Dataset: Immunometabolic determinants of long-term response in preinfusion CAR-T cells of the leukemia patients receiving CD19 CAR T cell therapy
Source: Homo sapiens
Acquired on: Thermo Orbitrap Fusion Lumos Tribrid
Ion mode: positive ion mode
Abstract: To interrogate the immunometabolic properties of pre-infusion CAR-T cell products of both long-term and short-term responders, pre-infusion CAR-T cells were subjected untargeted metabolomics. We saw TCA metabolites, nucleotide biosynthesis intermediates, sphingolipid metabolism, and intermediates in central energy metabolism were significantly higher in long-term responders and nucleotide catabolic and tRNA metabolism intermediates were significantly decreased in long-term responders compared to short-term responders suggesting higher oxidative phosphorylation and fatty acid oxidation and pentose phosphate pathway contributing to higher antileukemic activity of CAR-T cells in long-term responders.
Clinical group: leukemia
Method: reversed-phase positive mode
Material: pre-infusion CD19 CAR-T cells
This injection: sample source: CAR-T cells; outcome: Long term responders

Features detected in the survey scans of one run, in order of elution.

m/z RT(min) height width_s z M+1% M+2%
400.3424 8.29 2.4e6 3 1 26 -
124.0869 8.35 8.2e6 4 - - -
136.0617 8.35 3.3e6 42 - - -
437.1938 8.47 2.1e6 4 1 33 -
116.0525 8.48 1.9e6 10 - - -
524.3713 8.49 3.7e6 10 1 26 4
116.0525 8.61 2.0e6 5 - - -
124.0869 8.62 1.9e7 2 1 7 -
140.0817 8.62 2.4e6 3 - - -
124.0869 8.76 1.3e7 5 1 6 -
140.0817 8.76 1.8e6 3 1 6 -
111.0916 8.80 1.8e6 3 - - -
241.1984 8.82 3.6e7 33 1 14 -
116.0525 8.82 2.3e6 20 - - -
124.0869 8.88 1.6e7 2 1 6 -
140.0818 8.88 2.0e6 3 - - -
124.0869 8.92 1.4e7 2 - - -
760.5849 9.02 2.6e7 7 - - -
399.2508 9.02 2.5e7 3 1 21 2
758.5696 9.02 1.3e7 7 1 46 -
786.6007 9.02 7.2e6 7 - - -
732.5543 9.02 5.5e6 7 1 46 -
734.5691 9.02 4.4e6 7 1 41 -
783.5709 9.02 2.4e6 3 - - -
780.5519 9.02 2.3e6 3 1 49 -
706.5385 9.02 1.9e6 7 1 48 -
731.6067 9.02 1.8e6 7 - - -
122.0964 9.02 1.8e6 11 - - -
813.6843 9.02 1.7e6 7 1 47 -
111.0916 9.03 1.8e6 5 - - -
136.0617 9.11 2.5e6 7 - - -
782.5673 9.13 4.9e6 3 - - -
122.0964 9.13 1.7e6 9 - - -
111.0916 9.19 1.9e6 8 - - -
113.0708 9.20 1.9e6 9 - - -
111.0916 9.26 2.6e6 7 - - -
140.0817 9.29 2.5e6 15 - - -
761.5886 9.36 1.3e7 33 1 27 -
787.6042 9.36 3.7e6 33 1 70 27
784.5842 9.36 3.4e6 30 1 44 -
810.5999 9.36 2.2e6 33 1 57 -
126.1025 9.38 2.4e6 15 - - -
111.0916 9.39 5.5e6 2 1 7 3
112.0868 9.39 2.8e6 3 1 5 -
155.1291 9.39 1.9e6 2 - - -
122.0964 9.41 1.9e6 14 - - -
110.0711 9.41 1.8e6 2 - - -
111.0916 9.48 3.6e6 5 - - -
228.2323 9.51 4.8e6 5 1 14 -
496.3401 9.53 1.7e6 12 1 22 -
122.0964 9.54 2.2e6 7 - - -
802.5956 9.60 2.0e6 26 1 49 15
110.0712 9.61 2.1e6 3 - - -
228.2323 9.63 4.5e6 4 1 14 -
113.0708 9.63 2.0e6 10 - - -
111.0916 9.64 3.3e6 8 - - -
140.0817 9.69 2.8e6 20 - - -
126.1025 9.70 2.3e6 3 - - -
122.0713 9.70 2.0e6 13 - - -
202.2165 9.71 9.2e6 13 - - -
371.1013 9.71 4.2e6 3 1 24 14
463.1309 9.71 2.7e6 3 1 41 32
223.0638 9.71 2.6e6 3 - - -
136.0617 9.71 2.5e6 42 - - -
111.0916 9.71 2.4e6 3 - - -
297.0826 9.71 2.3e6 3 1 14 15
122.0964 9.71 2.0e6 8 - - -
445.1203 9.71 2.0e6 3 1 43 23
299.0619 9.71 1.7e6 3 1 15 14
125.0902 9.74 2.0e6 25 - - -
111.0916 9.75 1.7e6 2 - - -
110.0712 9.78 3.1e6 7 - - -
113.0708 9.78 2.1e6 11 1 6 -
122.0964 9.78 1.9e6 5 - - -
112.0868 9.80 3.3e6 4 - - -
111.0916 9.80 2.7e6 3 - - -
122.0713 9.80 2.1e6 8 - - -
217.1196 9.80 2.0e6 3 - - -
637.3057 9.81 3.6e7 3 1 37 8
654.3323 9.81 1.1e7 3 1 36 8
710.3947 9.81 3.1e6 3 1 42 11
659.2876 9.81 2.5e6 3 1 32 10
1290.6286 9.81 2.0e6 3 1 86 27
581.2431 9.81 1.9e6 3 1 31 -
110.0712 9.83 2.3e6 4 - - -
111.0915 9.84 1.9e6 2 - - -
352.3211 9.85 3.9e6 4 1 23 -
217.1196 9.85 1.8e6 2 - - -
111.0916 9.88 2.2e6 3 - - -
111.0915 9.91 2.3e6 2 - - -
112.0868 9.91 2.3e6 5 - - -
126.1025 9.92 2.4e6 14 - - -
110.0712 9.92 2.3e6 3 - - -
438.3791 9.94 2.0e6 5 - - -
111.0916 9.97 6.0e6 2 1 7 7
217.1196 9.98 8.5e6 2 1 11 -
427.3031 9.98 7.6e6 3 1 26 4
151.0978 9.98 7.4e6 2 1 6 4
112.0868 9.98 7.2e6 2 1 6 -
110.0712 9.98 3.8e6 11 - - -
153.1135 9.98 3.8e6 3 1 6 -
192.1244 9.98 3.6e6 2 - - -
169.1083 9.98 3.0e6 2 - - -
122.0713 9.98 2.7e6 17 1 6 -
387.3106 9.98 2.2e6 3 1 23 -
136.0868 9.98 2.2e6 22 - - -
138.1025 9.98 2.1e6 5 - - -
137.0821 9.98 2.0e6 10 - - -
178.1088 9.98 1.9e6 3 - - -
176.0931 9.98 1.8e6 2 - - -
150.1026 9.98 1.8e6 4 - - -
190.1088 9.98 1.7e6 3 - - -
122.0964 9.98 2.2e6 5 - - -
136.0617 10.03 2.2e6 33 - - -
122.0964 10.15 2.1e6 3 - - -
217.1196 10.16 4.9e6 2 - - -
112.0868 10.16 4.8e6 2 - - -
270.2791 10.16 3.6e6 3 1 18 -
110.0712 10.16 3.1e6 4 - - -
126.1025 10.20 2.7e6 5 1 6 -
112.0868 10.21 4.8e6 2 - - -
217.1196 10.21 4.7e6 4 1 10 -
151.0979 10.21 4.7e6 7 1 7 -
110.0712 10.21 3.5e6 3 - - -
140.0817 10.21 2.2e6 4 - - -
192.1244 10.21 1.9e6 7 1 9 -
111.0916 10.22 3.7e6 7 - - -
113.0708 10.22 2.1e6 10 - - -
122.0713 10.24 2.6e6 6 - - -
140.0817 10.24 2.3e6 3 1 8 -
554.1761 10.24 2.3e6 5 1 44 34
110.0712 10.27 2.8e6 5 - - -
110.0712 10.35 2.4e6 3 - - -
268.2456 10.37 4.4e7 7 1 16 3
125.0901 10.37 1.8e6 3 - - -
122.0964 10.38 2.0e6 8 - - -
244.2456 10.38 1.8e6 29 - - -
217.1196 10.40 3.5e6 2 1 9 -
111.0916 10.40 2.4e6 4 - - -
110.0712 10.52 3.6e6 7 - - -
122.0713 10.52 3.5e6 14 - - -
202.1086 10.52 3.3e6 8 - - -
136.0868 10.52 2.6e6 5 1 9 -
140.0817 10.52 2.3e6 7 - - -
161.0821 10.52 2.2e6 8 - - -
776.2326 10.55 3.0e6 6 1 78 55
124.0869 10.55 3.2e7 8 1 6 -
113.0708 10.55 3.0e6 8 - - -
217.1196 10.57 9.6e6 2 1 10 -
151.0978 10.57 7.8e6 2 1 7 -
112.0868 10.57 7.7e6 2 1 6 -
110.0712 10.57 5.3e6 3 1 6 -
111.0916 10.57 5.1e6 2 1 7 10
126.1025 10.57 4.1e6 2 - - -
149.0822 10.57 3.4e6 15 1 6 5
136.0868 10.57 3.1e6 8 - - -
286.2561 10.57 3.1e6 8 1 12 -
137.0820 10.57 2.9e6 2 - - -
153.1135 10.57 2.7e6 4 - - -
192.1244 10.57 2.4e6 2 - - -
176.0931 10.57 2.4e6 2 - - -
165.1134 10.57 2.4e6 9 1 10 -
150.1026 10.57 2.4e6 2 - - -
163.0977 10.60 4.3e6 17 - - -
110.0712 10.60 3.4e6 8 - - -
125.0902 10.60 2.2e6 3 - - -
140.0818 10.60 2.1e6 3 - - -
111.0916 10.62 2.3e6 3 - - -
455.3345 10.64 2.9e6 3 1 22 -
122.0964 10.67 2.1e6 9 - - -
136.0617 10.68 2.0e6 38 - - -
217.1196 10.79 6.1e6 2 1 11 -
112.0868 10.79 4.0e6 4 - - -
111.0916 10.79 3.0e6 4 - - -
122.0713 10.80 2.1e6 5 - - -
621.3108 10.85 4.9e6 4 1 38 8
122.0964 10.85 2.1e6 5 - - -
628.1949 10.85 4.7e6 4 1 54 41
110.0712 10.93 2.6e6 4 - - -
217.1196 10.94 3.1e6 2 - - -
416.3526 10.96 1.8e6 4 1 26 -
531.4081 10.97 1.9e6 5 1 35 -
113.0708 10.98 2.6e6 8 1 4 -
122.0713 10.98 2.4e6 5 - - -
140.0817 10.98 2.2e6 8 1 6 -
125.0902 10.98 2.2e6 8 - - -
122.0964 10.98 1.8e6 6 - - -
663.4541 11.01 2.3e7 7 1 44 12
736.5433 11.01 5.4e6 7 1 53 14
607.3916 11.01 1.8e6 7 1 43 9
706.4962 11.01 1.8e6 7 - - -
680.4804 11.02 2.6e6 8 1 48 -
122.0964 11.03 2.0e6 5 - - -
217.1196 11.07 2.6e6 3 - - -
110.0712 11.07 2.4e6 3 - - -
111.0916 11.07 2.2e6 3 - - -
112.0868 11.15 9.5e6 2 - - -
217.1196 11.15 9.0e6 2 1 10 -
151.0978 11.15 8.2e6 2 1 7 -
111.0916 11.15 7.6e6 2 - - -
110.0712 11.15 5.6e6 2 1 5 -
126.1025 11.15 3.9e6 2 - - -
149.0822 11.15 3.6e6 2 1 8 -
192.1244 11.15 3.5e6 2 - - -
122.0713 11.15 3.3e6 7 1 7 -
136.0868 11.15 3.0e6 6 1 6 -
153.1134 11.15 3.0e6 2 - - -
137.0821 11.15 2.8e6 2 - - -
165.1134 11.15 2.8e6 2 - - -
150.1026 11.15 2.7e6 2 - - -
169.1083 11.15 2.6e6 2 - - -
176.0931 11.15 2.4e6 2 - - -
138.1024 11.15 2.3e6 2 - - -
178.1088 11.15 2.3e6 2 - - -
190.1088 11.15 2.2e6 2 - - -
140.0817 11.15 2.2e6 3 - - -
177.1135 11.15 1.8e6 2 - - -
122.0964 11.16 2.1e6 8 - - -
369.3517 11.16 1.7e6 8 1 32 -
391.2845 11.18 3.9e6 4 1 27 4
149.0234 11.18 1.9e6 4 - - -
217.1196 11.24 6.6e6 2 - - -
112.0868 11.24 5.7e6 2 - - -
151.0978 11.24 5.0e6 2 1 9 -
111.0916 11.24 4.8e6 2 - - -
169.1083 11.24 2.5e6 3 - - -
192.1244 11.24 2.4e6 2 - - -
176.0931 11.24 1.8e6 2 - - -
122.0964 11.27 2.0e6 2 - - -
122.0964 11.33 1.8e6 3 - - -
110.0712 11.35 2.2e6 4 - - -
122.0964 11.36 1.8e6 5 - - -
136.0617 11.45 1.8e6 31 - - -
112.0868 11.50 7.1e6 2 - - -
217.1196 11.50 7.1e6 2 - - -
111.0916 11.50 6.8e6 2 - - -
151.0978 11.50 5.5e6 2 1 7 -
110.0712 11.50 4.0e6 8 - - -
126.1024 11.50 3.3e6 2 1 7 -
150.1026 11.50 2.4e6 2 - - -
192.1244 11.50 2.1e6 2 - - -
153.1134 11.50 2.0e6 2 - - -
176.0931 11.50 1.9e6 2 - - -
137.0821 11.50 1.8e6 2 - - -
124.0869 11.52 4.8e7 8 1 6 -
163.0977 11.52 5.1e6 5 - - -
113.0708 11.52 3.1e6 6 1 6 -
161.0821 11.52 2.9e6 2 - - -
123.0792 11.52 2.8e6 3 - - -
702.2139 11.61 4.2e6 4 1 64 47
110.0712 11.73 3.1e6 12 - - -
874.7859 11.85 6.5e6 12 1 58 -
876.7999 11.85 5.6e6 12 1 55 23
577.5193 11.85 2.6e6 17 1 41 15
848.7701 11.85 2.4e6 12 1 54 -
902.8159 11.85 1.9e6 12 1 53 -
850.7843 11.85 1.9e6 12 1 51 18
782.5673 11.96 5.8e6 10 1 49 -
780.5524 11.96 3.0e6 12 1 49 -
808.5835 11.96 2.2e6 12 1 49 -
603.5351 11.96 2.0e6 11 1 40 -
815.6997 11.96 1.9e6 12 1 56 14
909.5462 11.97 3.0e6 6 1 56 29
627.5350 11.98 5.5e6 6 1 49 20
612.6280 11.98 4.9e6 8 - - -
614.6434 11.98 3.2e6 6 - - -
158.9640 11.98 1.9e6 5 - - -
605.5504 11.98 1.8e6 8 1 47 13
226.9516 11.99 1.2e7 4 1 3 -
430.9139 11.99 3.7e6 4 1 9 -
362.9265 11.99 2.7e6 4 - - -
498.9015 11.99 2.0e6 3 - - -
122.0964 12.00 9.5e6 3 1 10 -
202.2165 12.00 7.4e6 3 1 8 -
760.5851 12.01 2.6e7 13 1 47 13
118.0862 12.01 1.7e7 3 1 5 -
758.5698 12.01 1.2e7 13 1 50 -
786.6008 12.01 7.2e6 13 1 48 -
732.5543 12.01 5.9e6 13 1 44 -
734.5691 12.01 4.6e6 13 1 46 10
784.5841 12.01 3.6e6 13 1 43 -
802.5958 12.01 2.9e6 12 1 42 14
810.5999 12.01 2.6e6 13 1 48 -
731.6068 12.01 2.3e6 10 1 47 15
813.6843 12.01 2.2e6 10 - - -
706.5386 12.01 2.0e6 12 1 43 12
111.0916 12.04 6.2e6 2 1 6 -
112.0868 12.04 3.0e6 2 - - -
217.1196 12.04 2.7e6 2 - - -
151.0979 12.04 2.6e6 2 - - -
192.1244 12.04 2.5e6 2 - - -
126.1025 12.04 2.3e6 3 1 6 -
125.9862 12.05 9.6e6 3 1 3 -
167.0127 12.05 7.3e6 3 1 5 -
184.9857 12.05 5.8e6 3 1 5 40
151.0353 12.05 3.3e6 3 1 12 18
102.0338 12.05 2.9e6 2 - - -
255.9443 12.05 2.2e6 3 - - -
273.9170 12.05 2.1e6 3 - - -
141.9586 12.05 2.0e6 5 - - -
182.9853 12.05 1.8e6 5 - - -
143.9968 12.05 1.8e6 3 - - -
123.0403 12.05 1.7e6 3 - - -
139.9878 12.06 1.0e7 4 1 4 37
111.0201 12.06 6.9e6 5 - - -
112.0178 12.06 2.8e6 5 - - -
102.0338 12.07 2.9e6 2 - - -
113.9636 12.08 2.8e6 9 1 3 37
124.0869 12.12 5.9e7 5 1 4 -
140.0817 12.17 4.5e6 5 - - -
136.0617 12.19 3.1e6 33 - - -
118.0862 12.20 1.7e6 14 - - -
158.0028 12.27 2.1e6 20 - - -
131.1178 12.57 2.1e6 15 - - -
124.0869 12.60 3.9e6 11 1 7 -
140.0818 12.60 2.0e6 8 1 5 -
113.9636 12.66 2.8e6 24 1 3 -
158.9613 12.86 4.9e6 114 - - -
136.0617 12.94 5.5e6 46 - - -
118.0862 12.97 1.7e6 9 - - -
118.0862 13.12 2.0e6 9 - - -
113.9636 13.16 2.4e6 87 - - -
158.0028 13.17 2.1e6 106 - - -
118.0862 13.41 1.7e6 26 - - -
268.2456 13.51 7.3e6 116 - - -
136.0617 13.59 6.2e6 88 1 6 -
131.1178 13.59 2.6e6 135 - - -
141.9586 13.79 3.3e6 116 - - -
118.0862 13.88 1.9e6 28 - - -
159.1128 13.94 2.0e6 150 - - -
118.0862 14.05 1.7e6 2 - - -
118.0862 14.30 2.1e6 19 - - -
118.0862 14.42 1.8e6 2 - - -
118.0862 14.46 1.9e6 8 - - -
136.0617 14.57 5.8e6 25 - - -
124.0524 14.70 2.7e6 130 - - -
123.0553 14.70 2.3e6 144 - - -
445.1201 14.70 1.8e6 103 1 38 -
131.1178 14.86 2.5e6 4 - - -
118.0862 14.86 2.0e6 23 - - -
371.1013 14.88 4.7e7 85 1 34 19
355.0701 14.88 1.7e7 85 1 29 17
223.0638 14.88 7.5e6 72 - - -
297.0826 14.88 4.2e6 74 1 21 -
299.0619 14.88 2.7e6 73 - - -
